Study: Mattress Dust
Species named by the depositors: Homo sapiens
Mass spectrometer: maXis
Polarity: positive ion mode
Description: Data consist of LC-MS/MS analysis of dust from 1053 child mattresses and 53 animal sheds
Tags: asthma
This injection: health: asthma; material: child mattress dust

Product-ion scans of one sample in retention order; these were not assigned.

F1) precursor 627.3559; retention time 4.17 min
strong (>30%): 627.3571

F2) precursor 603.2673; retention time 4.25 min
strong (>30%): 227.0585 245.0699 263.0803 415.1629
medium (5-30%): 416.1671 433.1732
weak (<5%): 228.0611 246.0720 264.0842 417.1691

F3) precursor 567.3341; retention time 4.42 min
strong (>30%): 567.3344
weak (<5%): 347.0930 565.3264

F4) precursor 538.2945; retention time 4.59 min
strong (>30%): 538.2932
medium (5-30%): 144.0750 535.2852 535.7943 536.7787

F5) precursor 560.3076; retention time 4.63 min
strong (>30%): 560.3101
medium (5-30%): 144.0756

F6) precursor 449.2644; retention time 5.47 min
strong (>30%): 110.0719 156.0766 406.3071
medium (5-30%): 141.1278 407.3022 408.3193 449.2618

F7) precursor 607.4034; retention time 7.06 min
strong (>30%): 607.4021
weak (<5%): 605.3799

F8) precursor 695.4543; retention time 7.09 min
strong (>30%): 695.4536

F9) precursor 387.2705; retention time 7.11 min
strong (>30%): 387.2709
medium (5-30%): 136.9216 154.9323 172.9443 190.9539 308.8598 323.1188 341.1283

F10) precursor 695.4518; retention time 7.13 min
strong (>30%): 695.4550

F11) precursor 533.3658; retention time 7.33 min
strong (>30%): 533.3661

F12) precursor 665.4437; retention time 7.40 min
strong (>30%): 665.4431

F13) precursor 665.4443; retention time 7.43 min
strong (>30%): 665.4456
weak (<5%): 357.1539 663.4282

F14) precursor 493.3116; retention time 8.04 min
strong (>30%): 493.3128
medium (5-30%): 213.1572 282.2792

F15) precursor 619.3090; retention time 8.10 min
strong (>30%): 619.3091
medium (5-30%): 499.3589
weak (<5%): 500.3618

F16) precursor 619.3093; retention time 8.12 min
strong (>30%): 619.3090
medium (5-30%): 499.3596
weak (<5%): 500.3563 539.3643 617.3510

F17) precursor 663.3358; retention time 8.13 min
strong (>30%): 663.3367
weak (<5%): 543.3889

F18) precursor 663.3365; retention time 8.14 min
strong (>30%): 663.3360
weak (<5%): 543.3835 563.4013

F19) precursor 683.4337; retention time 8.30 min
strong (>30%): 683.4329
weak (<5%): 385.1827

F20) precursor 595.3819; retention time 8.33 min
strong (>30%): 595.3821
weak (<5%): 155.0689

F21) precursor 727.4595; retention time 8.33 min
strong (>30%): 727.4597

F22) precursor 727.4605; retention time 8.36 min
strong (>30%): 727.4598

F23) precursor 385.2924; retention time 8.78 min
strong (>30%): 385.2924
medium (5-30%): 297.2751 324.3251
weak (<5%): 326.3271

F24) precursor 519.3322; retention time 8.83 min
strong (>30%): 519.3287
medium (5-30%): 359.2083 381.1859 421.2200 517.3705

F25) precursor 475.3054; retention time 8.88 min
strong (>30%): 475.3039
medium (5-30%): 133.0882 144.0747 282.2797 337.1612 377.1909 472.2965 473.3413

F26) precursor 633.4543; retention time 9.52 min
strong (>30%): 633.4547
weak (<5%): 133.0833

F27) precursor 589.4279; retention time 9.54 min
strong (>30%): 589.4282
medium (5-30%): 589.3728

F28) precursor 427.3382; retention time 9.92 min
strong (>30%): 427.3388
medium (5-30%): 339.3249

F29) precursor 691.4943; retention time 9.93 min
strong (>30%): 691.4938

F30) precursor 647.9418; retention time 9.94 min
strong (>30%): 177.1120

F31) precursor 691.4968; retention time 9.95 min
strong (>30%): 691.4969

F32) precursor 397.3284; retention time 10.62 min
strong (>30%): 397.3285
weak (<5%): 228.2683

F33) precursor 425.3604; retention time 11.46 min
strong (>30%): 425.3599
medium (5-30%): 424.4847 425.4891
